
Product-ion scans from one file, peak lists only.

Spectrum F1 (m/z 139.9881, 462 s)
57.935 19
74.096 20
116.972 100

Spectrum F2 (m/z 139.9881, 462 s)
57.935 23
74.096 20
116.972 100

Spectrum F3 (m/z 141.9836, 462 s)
56.943 41
72.937 100
90.948 46
113.964 87
118.968 99
131.975 35

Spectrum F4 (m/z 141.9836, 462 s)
56.943 41
72.937 100
90.948 52
113.964 87
118.968 97
131.975 36

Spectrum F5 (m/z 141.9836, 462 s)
56.943 36
72.937 100
90.948 46
113.964 86
118.968 80
131.974 34

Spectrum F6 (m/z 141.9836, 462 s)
56.942 41
72.937 100
90.948 46
113.964 82
118.968 72
131.974 33

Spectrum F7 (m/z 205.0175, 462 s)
113.964 100
131.975 47
154.990 24

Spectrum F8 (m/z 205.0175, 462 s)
113.964 100
131.974 48
154.991 24

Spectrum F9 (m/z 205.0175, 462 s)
113.964 100
131.974 48
154.990 24

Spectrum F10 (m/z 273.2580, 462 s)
81.070 16
95.086 20
107.086 11
109.101 20
121.101 14
123.117 19
135.117 14
149.133 25
161.133 10
163.149 18
177.164 11
189.164 11
203.180 12
217.196 19
273.258 100

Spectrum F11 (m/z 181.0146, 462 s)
111.969 21
116.972 100
139.988 51
148.962 20

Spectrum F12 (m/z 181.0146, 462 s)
111.968 33
116.972 100
139.988 49

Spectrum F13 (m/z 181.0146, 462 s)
70.942 27
111.968 41
116.972 100
139.988 55

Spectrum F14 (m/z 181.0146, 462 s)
111.968 26
116.972 100
139.988 52

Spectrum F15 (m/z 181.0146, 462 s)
116.972 100
139.988 51

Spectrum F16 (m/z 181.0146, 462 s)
116.972 100
139.988 50

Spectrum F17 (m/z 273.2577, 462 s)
81.070 16
95.086 19
107.086 11
109.101 22
121.101 14
123.117 18
135.117 14
149.133 24
161.133 11
163.148 17
177.164 11
189.164 12
203.179 11
217.195 19
273.258 100

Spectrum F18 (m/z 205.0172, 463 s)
88.076 5
101.071 6
102.034 8
109.023 7
110.020 100
111.020 46
112.018 18
113.964 7
139.988 15
141.983 6
144.982 4
154.990 28
171.149 5
172.956 8
182.985 15
184.986 4
205.017 10

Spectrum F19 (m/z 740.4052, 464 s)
740.405 100

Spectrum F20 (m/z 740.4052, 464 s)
221.042 4
423.097 71
468.155 21
604.280 19
740.405 100

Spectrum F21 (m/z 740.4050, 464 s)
221.042 4
423.097 63
468.155 20
604.280 20
740.404 100

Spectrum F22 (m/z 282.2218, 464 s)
134.097 2
211.135 2
282.222 100

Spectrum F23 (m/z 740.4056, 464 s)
221.042 4
423.097 65
468.155 19
604.281 19
740.406 100

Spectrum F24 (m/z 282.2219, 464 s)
134.097 2
211.135 2
259.894 1
282.222 100

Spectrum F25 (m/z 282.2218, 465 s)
282.222 100

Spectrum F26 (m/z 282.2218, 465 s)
134.096 2
211.135 2
282.222 100

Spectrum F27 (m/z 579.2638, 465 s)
421.156 18
422.160 5
557.282 13
558.285 5
559.288 1
579.264 100

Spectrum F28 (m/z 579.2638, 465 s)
381.138 4
399.148 100
425.127 6
443.138 13
579.263 53

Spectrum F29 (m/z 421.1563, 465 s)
115.054 6
133.065 5
147.081 100
157.101 9
193.101 8
219.057 5
257.073 51
283.052 16
359.156 16
377.167 70
403.146 72
421.156 14

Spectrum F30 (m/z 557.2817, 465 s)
81.070 9
147.081 71
193.102 9
257.073 29
283.052 11
359.156 10
377.167 62
403.146 43
421.157 100

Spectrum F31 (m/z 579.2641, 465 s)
399.149 100
425.128 7
443.138 13
579.264 53

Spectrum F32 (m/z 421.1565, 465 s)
115.054 5
119.086 4
133.065 5
147.081 100
157.102 9
193.102 8
219.057 4
257.073 48
283.052 17
359.156 16
377.167 73
403.146 76
421.157 17

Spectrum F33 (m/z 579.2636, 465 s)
381.138 4
399.148 100
425.127 6
443.138 13
579.263 54

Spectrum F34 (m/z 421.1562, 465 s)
115.054 6
133.065 5
147.081 100
157.101 9
193.101 8
219.057 4
257.073 50
283.052 16
359.156 17
377.167 75
403.146 76
421.156 16

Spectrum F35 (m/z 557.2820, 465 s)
147.081 77
257.073 30
377.167 59
403.146 43
421.157 100

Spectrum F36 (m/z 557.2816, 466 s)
81.070 10
147.081 83
193.101 10
257.073 33
283.052 10
359.156 11
377.167 63
403.146 45
421.156 100

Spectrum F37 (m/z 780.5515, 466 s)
121.101 1
135.117 1
146.982 13
575.503 2
597.485 10
721.478 20
780.552 100

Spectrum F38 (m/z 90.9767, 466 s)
91.054 100

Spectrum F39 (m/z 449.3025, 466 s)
90.977 3
449.303 100

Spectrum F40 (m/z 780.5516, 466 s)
90.977 7
221.175 9
226.180 11
228.196 14
236.162 8
244.191 9
250.178 24
266.173 13
362.303 8
393.220 4
395.220 7
408.309 100
409.312 25
449.303 7
476.296 4
